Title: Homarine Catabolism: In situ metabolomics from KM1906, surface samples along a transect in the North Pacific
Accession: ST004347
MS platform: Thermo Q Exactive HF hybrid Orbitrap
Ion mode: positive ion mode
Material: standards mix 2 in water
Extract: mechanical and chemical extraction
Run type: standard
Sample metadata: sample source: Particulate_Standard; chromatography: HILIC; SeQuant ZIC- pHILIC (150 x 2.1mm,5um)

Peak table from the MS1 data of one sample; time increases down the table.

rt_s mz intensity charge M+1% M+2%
687 680.481 2.3e4 - - -
688 156.013 5.1e4 - - -
688 372.972 2.4e4 - - -
688 215.164 2.3e4 - - -
689 340.036 1.5e5 - - -
689 197.981 9.0e4 - - -
689 116.993 4.7e4 - - -
689 168.032 4.1e4 - - -
689 385.093 3.2e4 - - -
689 151.097 3.0e4 - - -
689 74.024 2.7e4 - - -
689 139.075 2.3e4 - - -
689 141.037 2.3e4 - - -
690 293.047 2.4e4 - - -
690 259.955 2.3e4 - - -
690 106.053 2.2e4 - - -
691 203.115 1.4e5 2 35 -
691 136.006 6.4e4 - - -
691 231.994 4.5e4 - - -
691 350.990 2.9e4 - - -
691 229.085 2.4e4 - - -
691 253.976 2.4e4 - - -
691 183.161 2.1e4 - - -
692 219.963 7.7e4 - - -
692 131.082 3.5e4 - - -
692 155.020 2.5e4 - - -
693 105.045 3.4e4 - - -
694 203.046 3.2e4 - - -
694 211.169 2.3e4 - - -
695 666.132 4.2e4 - - -
695 358.993 3.7e4 - - -
695 294.206 2.2e4 - - -
696 301.050 5.1e4 - - -
696 289.966 2.4e4 - - -
697 337.011 3.7e4 - - -
697 260.113 3.4e4 - - -
697 122.027 3.1e4 - - -
697 364.046 2.7e4 - - -
697 76.040 2.3e4 - - -
698 225.028 3.1e4 - - -
699 323.032 3.4e4 - - -
699 193.095 2.3e4 - - -
699 111.081 2.1e4 - - -
699 60.058 1.1e5 - - -
699 223.994 7.5e4 - - -
699 123.011 6.2e4 - - -
699 359.091 5.1e4 - - -
699 279.068 3.6e4 - - -
699 345.014 3.1e4 - - -
699 169.050 2.2e4 - - -
699 278.010 2.2e4 - - -
700 164.038 2.6e4 - - -
700 440.081 2.2e4 - - -
700 88.022 2.1e4 - - -
701 236.984 2.3e4 - - -
702 342.064 1.1e5 - - -
702 60.058 9.3e4 - - -
702 461.941 2.1e4 - - -
703 457.969 3.4e4 - - -
703 559.095 3.3e4 - - -
704 131.070 1.1e5 - - -
704 85.077 2.9e4 - - -
704 105.070 2.5e4 - - -
705 70.066 1.5e5 - - -
705 95.061 1.4e5 - - -
705 97.040 8.1e4 - - -
705 96.056 7.3e4 - - -
705 120.056 6.2e4 - - -
705 137.057 4.6e4 - - -
705 386.028 3.6e4 - - -
705 111.067 3.1e4 - - -
705 84.056 3.1e4 - - -
705 327.078 2.2e4 - - -
705 166.050 2.1e4 - - -
706 139.988 1.4e5 - - -
706 248.026 5.6e4 - - -
706 105.045 3.0e4 - - -
706 202.144 3.0e4 - - -
706 343.068 2.4e4 - - -
706 185.997 2.4e4 - - -
707 108.045 2.6e4 - - -
709 352.909 6.0e4 - - -
709 132.077 5.2e4 - - -
709 169.002 5.1e4 - - -
709 358.202 2.3e4 - - -
710 269.063 1.6e5 - - -
710 291.044 1.2e5 - - -
710 136.043 5.3e4 - - -
710 199.058 3.8e4 - - -
710 395.920 3.8e4 - - -
710 399.891 3.7e4 - - -
710 234.918 3.6e4 - - -
710 130.065 2.8e4 - - -
710 299.258 2.2e4 - - -
711 178.986 1.2e5 - - -
711 186.185 2.4e4 - - -
712 156.991 9.5e4 - - -
712 422.869 2.2e4 - - -
713 207.018 1.4e5 - - -
713 209.013 6.9e4 - - -
713 210.930 5.2e4 - - -
713 478.865 4.1e4 - - -
713 144.928 4.1e4 - - -
713 249.961 2.9e4 - - -
713 202.071 2.8e4 - - -
713 416.847 2.7e4 - - -
713 537.079 2.5e4 - - -
713 335.978 2.4e4 - - -
713 224.946 2.2e4 - - -
713 139.112 2.1e4 - - -
713 345.887 2.1e4 - - -
714 400.888 1.5e5 1 29 -
714 208.935 1.3e5 - - -
714 230.916 1.1e5 - - -
714 200.968 7.5e4 - - -
714 294.952 7.1e4 - - -
714 180.982 5.8e4 - - -
714 168.946 5.8e4 - - -
714 99.045 5.0e4 - - -
714 300.885 4.8e4 - - -
714 216.979 4.0e4 - - -
714 178.123 3.6e4 - - -
714 397.916 3.5e4 - - -
714 318.939 3.2e4 - - -
714 338.870 3.2e4 - - -
714 378.863 3.1e4 - - -
714 240.918 3.0e4 - - -
714 84.081 2.3e4 - - -
714 504.884 2.2e4 - - -
714 278.903 1.4e5 - - -
714 186.953 8.0e4 - - -
714 382.877 6.7e4 - - -
714 198.085 3.4e4 - - -
714 188.948 3.3e4 - - -
715 242.064 4.3e4 - - -
715 158.986 4.3e4 - - -
715 202.964 4.0e4 - - -
715 359.131 2.3e4 - - -
715 114.055 2.2e4 - - -
716 102.092 1.4e5 - - -
716 176.103 1.3e5 - - -
716 164.971 6.6e4 - - -
716 356.881 6.3e4 - - -
716 222.950 5.4e4 - - -
716 322.910 5.2e4 - - -
716 402.885 2.5e4 - - -
716 71.013 2.4e4 - - -
716 205.086 2.4e4 - - -
717 214.984 1.1e5 - - -
717 218.936 8.0e4 - - -
717 140.959 5.4e4 - - -
717 382.130 4.8e4 - - -
717 71.050 3.6e4 - - -
717 105.045 3.5e4 - - -
717 103.039 3.2e4 - - -
717 390.964 2.8e4 - - -
717 552.871 2.8e4 - - -
717 93.045 2.7e4 - - -
717 273.127 2.4e4 - - -
717 138.066 2.3e4 - - -
717 213.160 2.3e4 - - -
718 60.058 1.0e5 - - -
718 232.912 4.5e4 - - -
718 149.081 3.4e4 - - -
718 475.894 3.0e4 - - -
718 227.292 2.3e4 - - -
719 193.002 1.6e5 - - -
719 117.055 1.0e5 - - -
719 115.964 4.9e4 - - -
719 392.960 2.9e4 - - -
719 92.071 2.4e4 - - -
720 113.060 8.8e4 - - -
720 117.960 2.4e4 - - -
722 238.967 3.6e4 - - -
722 626.025 2.8e4 - - -
722 89.060 2.6e4 - - -
722 258.206 2.2e4 - - -
723 85.077 3.0e4 - - -
723 241.031 2.9e4 - - -
724 294.962 1.4e5 - - -
724 660.039 4.6e4 - - -
724 224.972 4.2e4 - - -
724 357.116 3.4e4 - - -
724 682.020 3.0e4 - - -
724 378.975 3.0e4 - - -
724 358.201 2.3e4 - - -
724 332.562 2.1e4 - - -
725 604.043 1.2e5 1 19 -
725 194.998 6.9e4 - - -
725 398.936 4.1e4 - - -
725 149.063 3.7e4 - - -
725 340.083 3.0e4 - - -
725 388.998 2.4e4 - - -
725 776.056 2.4e4 - - -
725 183.102 2.2e4 - - -
725 143.154 2.1e4 - - -
726 140.011 1.5e5 - - -
726 346.970 3.2e4 - - -
726 298.977 2.2e4 - - -
726 239.128 2.1e4 - - -
